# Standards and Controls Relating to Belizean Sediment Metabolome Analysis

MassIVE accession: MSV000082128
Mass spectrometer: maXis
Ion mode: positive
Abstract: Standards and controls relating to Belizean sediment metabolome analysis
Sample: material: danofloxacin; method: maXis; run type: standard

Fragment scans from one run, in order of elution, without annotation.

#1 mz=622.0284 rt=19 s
622.0286 : 999; 602.0244 : 83; 515.3583 : 86; 479.1289 : 79; 477.9662 : 90; 475.9868 : 146; 447.9059 : 98; 413.9944 : 109; 411.9813 : 75; 393.9555 : 86; 351.0766 : 83; 337.1032 : 75; 336.9571 : 71; 329.9268 : 68; 316.9388 : 71; 291.9337 : 120; 290.9236 : 94; 287.9478 : 94; 270.9242 : 90; 214.9753 : 68; 185.9739 : 113; 185.9511 : 98

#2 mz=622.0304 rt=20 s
622.0322 : 999; 561.8004 : 53; 558.9086 : 56; 558.0228 : 84; 540.0179 : 84; 537.0895 : 59; 475.9998 : 79; 455.9911 : 73; 416.9683 : 73; 413.0077 : 53; 372.9564 : 81; 331.9590 : 51; 312.9291 : 93; 247.9026 : 53; 245.9079 : 70; 225.9317 : 62; 212.9082 : 84; 189.9640 : 79; 186.9640 : 67; 171.9587 : 87; 129.9659 : 48; 124.0330 : 59

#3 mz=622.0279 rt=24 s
622.0325 : 999; 559.7862 : 67; 540.0074 : 50; 488.9938 : 55; 454.0781 : 55; 448.1445 : 50; 415.8994 : 50; 394.0086 : 53; 392.9871 : 53; 373.9666 : 55; 352.9460 : 64; 350.9354 : 53; 337.9518 : 70; 329.9590 : 50; 310.0110 : 53; 308.8868 : 47; 290.9164 : 53; 289.9427 : 96; 276.9215 : 61; 269.9338 : 53; 229.9036 : 58; 164.9710 : 88

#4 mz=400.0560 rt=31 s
400.0583 : 999; 398.0654 : 148; 360.2345 : 98; 360.0055 : 162; 357.0787 : 231; 356.0690 : 394; 336.9624 : 143; 283.0486 : 118; 273.9456 : 123; 272.0491 : 89; 239.9694 : 89; 212.0509 : 143; 209.0102 : 93; 203.9868 : 93; 166.1452 : 143; 165.9678 : 157; 159.9624 : 93; 158.0071 : 98; 139.1215 : 138; 138.9583 : 118; 125.0259 : 212; 116.9464 : 128

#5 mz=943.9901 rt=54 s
943.9838 : 999; 941.9637 : 72; 925.2795 : 80; 792.7428 : 64; 762.6593 : 84; 733.8646 : 48; 676.7513 : 56; 661.9832 : 76; 601.8491 : 92; 552.6982 : 76; 543.6246 : 64; 468.9454 : 172; 306.8547 : 60; 282.9519 : 68

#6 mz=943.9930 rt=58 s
943.9866 : 999; 766.7249 : 74; 640.8277 : 113; 631.2309 : 69; 580.7371 : 93; 452.9290 : 108; 435.9519 : 84; 370.7076 : 79

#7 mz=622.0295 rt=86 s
622.0293 : 999; 603.1519 : 38; 602.0082 : 52; 540.0051 : 112; 524.8452 : 29; 506.2134 : 56; 500.7927 : 45; 495.8031 : 43; 477.9894 : 110; 418.7529 : 36; 393.9721 : 58; 376.9862 : 36; 373.9772 : 58; 342.8008 : 45; 332.9615 : 88; 331.9536 : 43; 311.9582 : 56; 290.9174 : 45; 289.9534 : 49; 274.9294 : 45; 80.9443 : 52

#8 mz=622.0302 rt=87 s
622.0291 : 999; 558.0262 : 38; 542.8356 : 38; 478.9749 : 44; 478.0294 : 70; 464.0079 : 42; 459.3918 : 48; 457.9874 : 40; 455.9856 : 68; 431.9858 : 38; 373.9900 : 46; 366.9492 : 44; 311.9470 : 100; 308.7658 : 42; 271.9269 : 72; 254.9105 : 74; 247.9324 : 66; 245.9340 : 48; 225.9337 : 40; 204.9751 : 82; 183.9467 : 40; 105.9782 : 52

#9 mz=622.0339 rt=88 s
622.0247 : 999; 575.1720 : 65; 558.0399 : 68; 558.0008 : 47; 552.5120 : 74; 540.0016 : 144; 528.8522 : 53; 506.8675 : 68; 498.8024 : 59; 455.9891 : 71; 423.9254 : 53; 413.9890 : 97; 374.8726 : 68; 366.2475 : 56; 329.9502 : 77; 291.9407 : 59; 290.9284 : 47; 289.9480 : 85; 246.9837 : 59; 246.0032 : 80; 242.9146 : 53; 167.0322 : 47

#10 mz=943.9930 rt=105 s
943.9936 : 999; 932.5333 : 101; 792.7840 : 40; 785.7631 : 47; 784.7071 : 65; 691.6068 : 83; 670.5477 : 54; 525.8305 : 58; 514.4323 : 43; 451.8336 : 87; 80.9483 : 76

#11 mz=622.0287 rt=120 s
622.0269 : 999; 563.8726 : 42; 456.0089 : 42; 416.9005 : 53; 414.0045 : 60; 411.9618 : 65; 393.9742 : 53; 375.9458 : 44; 369.8636 : 51; 348.9149 : 49; 343.0802 : 60; 332.9401 : 51; 329.9539 : 53; 307.9733 : 58; 269.9262 : 56; 264.9274 : 53; 254.9290 : 39; 252.9341 : 44; 246.9206 : 132; 245.9396 : 42; 229.9143 : 76; 172.0304 : 72

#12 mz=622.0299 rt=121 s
622.0284 : 999; 540.0126 : 206; 455.9809 : 39; 438.4857 : 48; 411.9780 : 43; 398.0375 : 98; 393.9703 : 78; 374.8683 : 46; 368.9087 : 41; 351.9625 : 89; 333.9439 : 63; 331.9482 : 54; 323.0656 : 41; 290.0066 : 56; 283.0280 : 39; 274.9247 : 41; 265.9601 : 46; 248.9433 : 46; 247.9195 : 63; 245.9301 : 74; 212.9366 : 43; 204.9787 : 41

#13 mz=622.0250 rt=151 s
622.0276 : 999; 572.8203 : 50; 563.2823 : 59; 540.0082 : 124; 494.0150 : 53; 488.8402 : 37; 478.7641 : 109; 475.9838 : 130; 455.9935 : 71; 393.9771 : 53; 391.9776 : 43; 391.9475 : 53; 374.8716 : 65; 349.9685 : 53; 331.9527 : 37; 328.9520 : 53; 287.6818 : 40; 256.9642 : 84; 243.9344 : 50; 229.9279 : 40; 228.9124 : 43; 212.9122 : 84

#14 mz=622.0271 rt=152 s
622.0270 : 999; 602.0231 : 59; 548.6977 : 92; 542.0238 : 83; 540.0095 : 124; 467.8839 : 95; 399.9527 : 100; 394.9981 : 59; 352.7990 : 65; 331.9648 : 89; 287.9508 : 62; 267.9398 : 65; 247.9329 : 103; 246.9245 : 124; 245.9354 : 115; 244.9232 : 103; 212.9154 : 112; 207.9880 : 56; 205.9943 : 86; 201.0022 : 89; 188.9570 : 95; 80.9437 : 62

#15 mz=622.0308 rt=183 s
622.0248 : 999; 558.0250 : 95; 540.0090 : 63; 473.9910 : 63; 393.9605 : 217; 393.9292 : 87; 388.8986 : 67; 349.9577 : 138; 336.9678 : 115; 333.9496 : 158; 331.9555 : 150; 329.9506 : 71; 312.0071 : 79; 309.9280 : 87; 286.0152 : 79; 274.9313 : 59; 265.9111 : 67; 249.9742 : 59; 244.9220 : 67; 228.9096 : 111; 219.9583 : 87; 206.9691 : 146

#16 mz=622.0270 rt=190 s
622.0251 : 999; 578.8010 : 41; 569.5998 : 41; 561.5046 : 60; 540.0059 : 111; 493.4066 : 62; 488.0652 : 52; 475.9932 : 83; 455.9978 : 44; 417.0106 : 41; 398.9281 : 57; 395.9706 : 44; 330.9974 : 47; 322.8705 : 67; 309.9557 : 44; 298.9863 : 49; 287.9407 : 47; 286.9319 : 44; 243.9398 : 114; 241.9511 : 57; 227.9209 : 57; 211.0652 : 62

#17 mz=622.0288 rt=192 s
622.0301 : 999; 610.7371 : 106; 564.7766 : 82; 539.9980 : 173; 531.9407 : 192; 524.9185 : 101; 478.0070 : 173; 476.0039 : 82; 430.0215 : 178; 426.9557 : 135; 416.8940 : 82; 395.9724 : 106; 391.9784 : 274; 333.9492 : 67; 329.9604 : 67; 314.2001 : 120; 274.9524 : 67; 245.9330 : 86; 232.9207 : 96; 212.9229 : 144; 210.9197 : 101; 102.9923 : 120

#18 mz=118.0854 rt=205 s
118.0864 : 999; 118.0403 : 107

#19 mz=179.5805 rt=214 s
151.0898 : 629; 112.0813 : 999

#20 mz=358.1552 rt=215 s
358.1562 : 999; 341.1509 : 30; 340.1457 : 167; 315.1739 : 15; 314.1628 : 59; 295.1815 : 13; 283.1239 : 56; 271.1242 : 51; 258.1164 : 13; 257.1040 : 18; 256.0631 : 25; 255.0544 : 22; 245.1049 : 24; 241.0858 : 13; 231.0926 : 23; 229.0698 : 17; 218.0471 : 14; 215.0618 : 16; 214.0938 : 14; 203.0688 : 13; 202.0665 : 21; 160.0477 : 14

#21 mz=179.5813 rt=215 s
157.9696 : 999; 141.0059 : 726; 140.9449 : 954; 136.0718 : 772

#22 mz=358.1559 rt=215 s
358.1559 : 999; 342.1501 : 9; 341.1416 : 16; 340.1451 : 124; 315.1719 : 20; 314.1632 : 76; 294.1617 : 8; 284.1284 : 27; 283.1241 : 57; 281.1096 : 10; 271.1261 : 9; 257.1093 : 34; 255.0551 : 8; 245.1108 : 18; 241.0733 : 19; 240.0742 : 7; 237.1006 : 11; 229.0792 : 24; 219.0911 : 12; 215.0602 : 16; 202.0676 : 12; 96.0804 : 26

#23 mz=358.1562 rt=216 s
358.1563 : 999; 341.1474 : 28; 340.1452 : 177; 315.1677 : 17; 314.1664 : 81; 294.1553 : 6; 284.1282 : 10; 283.1236 : 64; 272.1256 : 7; 271.1225 : 16; 258.1130 : 5; 257.1092 : 23; 255.0566 : 22; 245.1068 : 20; 231.0925 : 10; 229.0786 : 11; 219.0910 : 6; 216.0684 : 7; 203.0585 : 5; 202.0651 : 7; 178.0537 : 5; 96.0795 : 22

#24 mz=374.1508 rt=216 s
374.1538 : 999; 328.1367 : 54; 313.1071 : 93; 312.1598 : 111; 311.1148 : 78; 311.0872 : 81; 276.0851 : 320; 275.0663 : 72; 269.7307 : 48; 269.1028 : 90; 261.0917 : 102; 249.0815 : 54; 241.0725 : 60; 238.9974 : 66; 232.0961 : 57; 212.9979 : 54; 202.0663 : 48; 190.0888 : 54; 178.0552 : 90; 83.0723 : 87; 82.0630 : 129; 81.0536 : 66

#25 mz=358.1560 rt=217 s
358.1561 : 999; 341.1500 : 25; 340.1452 : 172; 315.1681 : 14; 314.1664 : 75; 294.1602 : 9; 284.1258 : 8; 283.1237 : 54; 271.1242 : 15; 257.1087 : 18; 255.0556 : 22; 245.1095 : 15; 231.0911 : 7; 229.0758 : 8; 219.0922 : 10; 215.0606 : 11; 202.0656 : 7; 96.0793 : 14

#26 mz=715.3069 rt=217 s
360.1562 : 35; 359.1590 : 193; 358.1565 : 999; 341.1497 : 67; 340.1459 : 281; 255.0544 : 21

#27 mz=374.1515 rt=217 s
374.1515 : 999; 341.8581 : 88; 334.0580 : 77; 329.1510 : 77; 313.1040 : 88; 312.1486 : 100; 293.1353 : 119; 276.0799 : 176; 273.1006 : 77; 269.1066 : 325; 258.2769 : 92; 258.0762 : 96; 255.0534 : 77; 254.0685 : 80; 249.0714 : 88; 240.0716 : 126; 234.9051 : 77; 232.1009 : 172; 221.9414 : 100; 217.0604 : 92; 166.0686 : 126; 82.0657 : 92

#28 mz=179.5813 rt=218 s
175.0658 : 765; 174.0088 : 468; 171.0747 : 595; 161.0742 : 468; 161.0134 : 404; 151.0565 : 510; 134.0073 : 680; 96.0813 : 999

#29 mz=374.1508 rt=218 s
374.1519 : 999; 356.1398 : 53; 346.1012 : 41; 314.1112 : 42; 314.0799 : 47; 313.1046 : 165; 308.1393 : 41; 283.1197 : 64; 283.0909 : 47; 275.0814 : 42; 270.1076 : 39; 269.1030 : 93; 264.1268 : 46; 259.0968 : 56; 258.0794 : 95; 241.0900 : 37; 233.1018 : 34; 231.0850 : 47; 229.0776 : 41; 222.0700 : 36; 188.0434 : 36; 82.0617 : 61

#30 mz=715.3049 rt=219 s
693.0789 : 28; 692.7804 : 30; 652.9271 : 28; 612.7955 : 35; 564.9239 : 32; 500.8147 : 32; 472.8526 : 28; 430.6967 : 30; 410.9561 : 32; 392.8613 : 26; 369.1489 : 48; 368.9161 : 26; 359.1521 : 166; 358.1561 : 999; 344.1354 : 34; 340.1464 : 305; 255.0570 : 25; 254.0473 : 28; 179.0090 : 41

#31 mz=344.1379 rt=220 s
344.1409 : 999; 326.1333 : 137; 314.9541 : 41; 301.1545 : 53; 298.8809 : 35; 283.1319 : 110; 279.1712 : 32; 279.0887 : 34; 256.0464 : 31; 252.1156 : 32; 242.0465 : 35; 241.0840 : 39; 239.1183 : 39; 218.0447 : 43; 217.0330 : 40; 203.0593 : 30; 183.9721 : 56; 182.0000 : 29; 178.0525 : 47; 172.0545 : 29; 153.9492 : 31; 136.8828 : 31

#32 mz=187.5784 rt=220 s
179.0694 : 999; 171.9674 : 626; 171.1021 : 254; 167.0275 : 372; 155.9716 : 372; 148.9434 : 203; 142.1609 : 423; 141.9680 : 508; 132.9446 : 508

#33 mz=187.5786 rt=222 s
181.9525 : 488; 177.0241 : 999; 163.9387 : 534; 153.0926 : 790; 149.0408 : 790; 141.9897 : 488; 141.9540 : 627; 133.0363 : 743; 131.0169 : 372; 118.9418 : 349; 117.0549 : 465; 83.0674 : 441

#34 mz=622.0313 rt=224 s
622.0274 : 999; 618.7872 : 102; 571.9931 : 69; 566.7504 : 66; 530.8757 : 75; 516.8370 : 63; 493.9612 : 75; 483.0193 : 63; 480.8789 : 84; 474.8508 : 66; 413.9922 : 63; 393.9727 : 69; 362.9390 : 60; 351.9615 : 78; 331.9578 : 69; 309.9444 : 60; 289.9434 : 132; 288.9257 : 66; 287.9445 : 69; 265.9318 : 90; 246.9361 : 69; 244.9276 : 78

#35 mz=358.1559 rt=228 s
358.1562 : 999; 354.6613 : 41; 340.1412 : 126; 314.1680 : 111; 313.1001 : 26; 286.9553 : 26; 285.1513 : 29; 283.1205 : 27; 279.1341 : 34; 261.0328 : 27; 256.0729 : 32; 255.0500 : 26; 233.0923 : 40; 231.0877 : 32; 229.0656 : 30; 219.0895 : 29; 216.0810 : 25; 208.9954 : 34; 194.0896 : 36; 184.0743 : 30; 154.0599 : 27; 96.0814 : 71

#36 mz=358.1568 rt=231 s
358.1582 : 999; 346.8589 : 74; 340.1487 : 98; 335.3768 : 67; 315.1612 : 81; 314.1673 : 205; 297.2031 : 81; 284.1236 : 57; 257.1134 : 84; 256.1025 : 121; 254.8092 : 57; 251.9273 : 64; 249.8393 : 50; 232.8697 : 54; 224.0738 : 84; 220.0889 : 64; 216.0784 : 87; 209.8659 : 71; 187.0683 : 67; 181.8352 : 67; 162.0555 : 87; 94.0617 : 47

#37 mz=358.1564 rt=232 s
358.1602 : 999; 356.2337 : 68; 341.1424 : 60; 340.6540 : 49; 340.1428 : 140; 333.0702 : 79; 314.1625 : 107; 285.1373 : 52; 284.1287 : 115; 283.1205 : 178; 271.1254 : 49; 252.9458 : 74; 245.1032 : 60; 231.0970 : 74; 229.9273 : 57; 215.0670 : 90; 207.9465 : 104; 204.0579 : 44; 178.0460 : 47; 142.9491 : 55; 117.0681 : 71; 97.0885 : 123

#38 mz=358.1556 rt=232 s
358.1566 : 999; 342.1527 : 76; 340.1413 : 176; 315.1791 : 92; 314.1619 : 147; 294.1637 : 62; 285.1361 : 60; 283.1175 : 54; 274.9682 : 68; 257.1042 : 109; 245.0126 : 68; 240.0921 : 57; 228.0768 : 87; 217.0032 : 46; 215.0862 : 60; 214.0884 : 46; 212.0862 : 46; 205.0665 : 49; 187.0394 : 52; 170.9942 : 65; 163.0784 : 84; 96.0831 : 133

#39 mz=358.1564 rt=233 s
358.1572 : 999; 341.1772 : 75; 340.1387 : 299; 329.1060 : 67; 322.8561 : 67; 320.9657 : 71; 314.1631 : 202; 285.1353 : 82; 284.1182 : 71; 283.1260 : 195; 271.0871 : 67; 269.9010 : 116; 258.1125 : 67; 257.1063 : 71; 252.1056 : 79; 248.9771 : 75; 246.1122 : 75; 229.0782 : 161; 202.0395 : 112; 200.0741 : 82; 185.0434 : 82; 96.0804 : 153

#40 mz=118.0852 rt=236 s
118.0856 : 999; 115.5004 : 140; 85.0026 : 136

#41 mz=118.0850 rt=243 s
118.1045 : 132; 118.0855 : 999; 117.0511 : 116

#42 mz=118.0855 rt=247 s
118.0852 : 999; 117.1002 : 219

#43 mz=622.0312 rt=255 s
622.0270 : 999; 601.6097 : 48; 558.0240 : 96; 550.8849 : 46; 540.0062 : 140; 535.9985 : 56; 517.9585 : 71; 468.6788 : 52; 462.8361 : 56; 455.9906 : 81; 427.8403 : 42; 394.9691 : 40; 313.0648 : 65; 267.9506 : 61; 246.9206 : 46; 246.8845 : 40; 227.9317 : 52; 212.9149 : 42; 206.0908 : 61; 138.9067 : 42; 129.1002 : 44; 123.9962 : 42

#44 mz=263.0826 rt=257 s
263.0826 : 999; 246.9964 : 56; 246.1359 : 88; 245.0748 : 307; 241.9501 : 75; 238.9256 : 56; 229.1381 : 47; 204.8920 : 75; 203.0107 : 97; 202.9794 : 110; 190.0402 : 56; 189.0791 : 63; 172.0545 : 50; 170.8615 : 100; 130.0645 : 69; 126.9801 : 75; 121.0178 : 38

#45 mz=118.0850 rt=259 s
118.0854 : 999; 118.0312 : 105

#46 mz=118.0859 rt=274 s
118.0841 : 999; 100.0689 : 53; 78.9830 : 98

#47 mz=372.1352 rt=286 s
372.1356 : 999; 356.1452 : 33; 355.1254 : 21; 354.3029 : 38; 354.1264 : 285; 352.1476 : 33; 329.1643 : 22; 303.0640 : 25; 298.1485 : 30; 286.9083 : 26; 279.8702 : 25; 277.1120 : 24; 268.0023 : 29; 255.0597 : 131; 254.0515 : 146; 226.0492 : 21; 210.9702 : 37; 197.0487 : 22; 179.0545 : 38; 145.0443 : 29; 136.0614 : 22; 80.9500 : 37

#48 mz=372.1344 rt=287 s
372.1360 : 999; 357.0502 : 15; 355.1297 : 65; 355.0070 : 23; 354.1193 : 109; 353.9436 : 18; 351.9896 : 18; 348.9236 : 30; 345.0071 : 17; 313.0877 : 24; 299.9315 : 15; 296.0885 : 34; 280.0654 : 26; 279.0927 : 13; 256.0642 : 36; 255.0604 : 187; 254.0518 : 77; 254.0285 : 62; 230.9457 : 25; 228.0601 : 18; 193.0022 : 20; 80.9439 : 32

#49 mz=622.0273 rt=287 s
622.0230 : 999; 569.3441 : 71; 540.0036 : 140; 478.0080 : 69; 475.9899 : 113; 455.9988 : 71; 401.7830 : 87; 393.9696 : 100; 391.9720 : 90; 371.0130 : 55; 364.8671 : 69; 349.1937 : 69; 346.8433 : 55; 338.7089 : 53; 309.9536 : 63; 292.9627 : 61; 291.9400 : 55; 287.9404 : 53; 258.9467 : 53; 245.9343 : 58; 232.9135 : 69; 162.9609 : 63

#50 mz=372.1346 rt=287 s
372.1371 : 999; 356.1328 : 58; 355.1270 : 95; 354.1256 : 207; 353.2101 : 41; 352.0179 : 63; 336.9944 : 51; 336.1717 : 93; 330.0399 : 49; 319.0471 : 44; 287.9512 : 49; 281.0575 : 61; 277.8877 : 54; 255.0615 : 173; 254.0728 : 90; 254.0376 : 51; 246.8991 : 66; 243.0341 : 58; 215.0298 : 88; 214.9165 : 58; 204.0737 : 88; 188.0708 : 49

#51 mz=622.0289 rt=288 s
622.0267 : 999; 558.0211 : 92; 541.0452 : 70; 498.7022 : 70; 491.0190 : 73; 483.6584 : 80; 477.9767 : 86; 476.0070 : 111; 416.0696 : 102; 414.0540 : 105; 384.8922 : 73; 382.9138 : 86; 351.9552 : 70; 332.8223 : 67; 290.9534 : 118; 274.9312 : 80; 252.9723 : 83; 239.0782 : 64; 224.1297 : 67; 186.0115 : 67; 168.9851 : 80; 164.9979 : 73

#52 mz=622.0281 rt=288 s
622.0250 : 999; 600.8924 : 55; 530.8481 : 45; 516.8385 : 62; 478.0481 : 72; 476.9910 : 45; 468.9359 : 55; 415.9698 : 48; 375.9542 : 43; 373.9627 : 62; 363.1065 : 64; 349.9678 : 79; 342.7888 : 43; 331.9503 : 50; 311.9391 : 48; 289.9479 : 64; 287.9520 : 79; 268.9668 : 57; 265.9428 : 43; 263.0847 : 45; 245.9346 : 107; 243.9450 : 60

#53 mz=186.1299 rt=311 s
186.1310 : 227; 181.1224 : 86; 180.0188 : 99; 167.1398 : 147; 165.0572 : 131; 163.1144 : 999; 162.0099 : 102; 161.9532 : 57; 145.0955 : 57; 139.1024 : 73; 135.0828 : 64; 132.9284 : 67; 130.0478 : 70; 97.0979 : 80; 79.0212 : 73; 75.0263 : 134

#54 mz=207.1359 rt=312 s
207.1353 : 999; 184.9869 : 83; 116.9875 : 153; 116.0293 : 148; 95.0857 : 157; 95.0059 : 92

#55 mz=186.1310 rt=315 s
186.1316 : 488; 181.1265 : 143; 167.1613 : 111; 165.1153 : 155; 164.1184 : 293; 163.1145 : 999; 162.0027 : 83; 161.1009 : 119; 146.9658 : 111; 146.1026 : 67; 145.1036 : 95; 143.9966 : 71; 143.9592 : 103; 134.0128 : 83; 127.0923 : 87; 125.0548 : 119; 123.1211 : 127; 116.0000 : 44; 100.9838 : 75; 93.0362 : 71; 84.9584 : 170; 75.0207 : 103

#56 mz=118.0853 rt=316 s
118.0848 : 999; 95.0036 : 157

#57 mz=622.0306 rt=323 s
622.0347 : 999; 540.0045 : 119; 519.0145 : 51; 516.5569 : 47; 516.0350 : 47; 496.8893 : 41; 486.7856 : 47; 480.8542 : 51; 455.9955 : 39; 450.9084 : 49; 423.1064 : 72; 397.9904 : 55; 394.9539 : 41; 364.9229 : 41; 331.9331 : 45; 247.9920 : 76; 246.9183 : 51; 235.1656 : 51; 229.9219 : 53; 204.9743 : 43; 185.9774 : 47; 80.9466 : 53

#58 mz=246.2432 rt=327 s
246.2445 : 999; 229.1771 : 50; 228.2287 : 101; 220.9588 : 97; 219.0132 : 40; 215.1278 : 79; 164.9835 : 79; 162.9692 : 83; 159.0216 : 97; 107.0825 : 119; 88.0782 : 162

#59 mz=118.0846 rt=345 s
118.0874 : 999; 117.0988 : 74

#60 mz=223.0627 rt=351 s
223.0614 : 999; 210.0177 : 77; 209.0092 : 88; 207.0349 : 181; 191.9996 : 184; 191.0030 : 151; 190.9395 : 44; 188.7863 : 103; 187.1142 : 55; 186.1308 : 103; 180.9472 : 88; 163.0783 : 63; 162.9729 : 92; 159.9665 : 103; 145.0126 : 59; 121.0777 : 70

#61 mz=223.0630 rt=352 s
223.0632 : 999; 210.0133 : 62; 209.0067 : 128; 208.0377 : 64; 207.0312 : 110; 200.0204 : 42; 195.1204 : 40; 191.9981 : 70; 190.9788 : 46; 180.9665 : 46; 180.9420 : 42; 177.0116 : 46; 110.9703 : 40; 107.9656 : 42; 80.9446 : 32

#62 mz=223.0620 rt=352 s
223.0623 : 999; 221.1182 : 43; 219.0837 : 60; 211.0061 : 54; 209.0160 : 71; 208.9386 : 30; 207.1592 : 60; 207.0320 : 310; 198.9495 : 49; 191.0108 : 76; 183.9630 : 71; 182.9836 : 92; 177.0363 : 43; 162.9925 : 33; 84.9585 : 38

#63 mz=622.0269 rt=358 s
622.0302 : 999; 591.9122 : 97; 542.8968 : 72; 540.0073 : 125; 535.4339 : 100; 515.8636 : 111; 487.0669 : 79; 475.9829 : 118; 455.9925 : 125; 423.7957 : 75; 395.9539 : 93; 290.8741 : 75; 287.9471 : 132; 266.9686 : 75; 255.1603 : 75; 255.0458 : 90; 243.9360 : 86; 210.9324 : 86; 203.9526 : 100; 194.8841 : 107; 168.0796 : 82; 165.9437 : 86
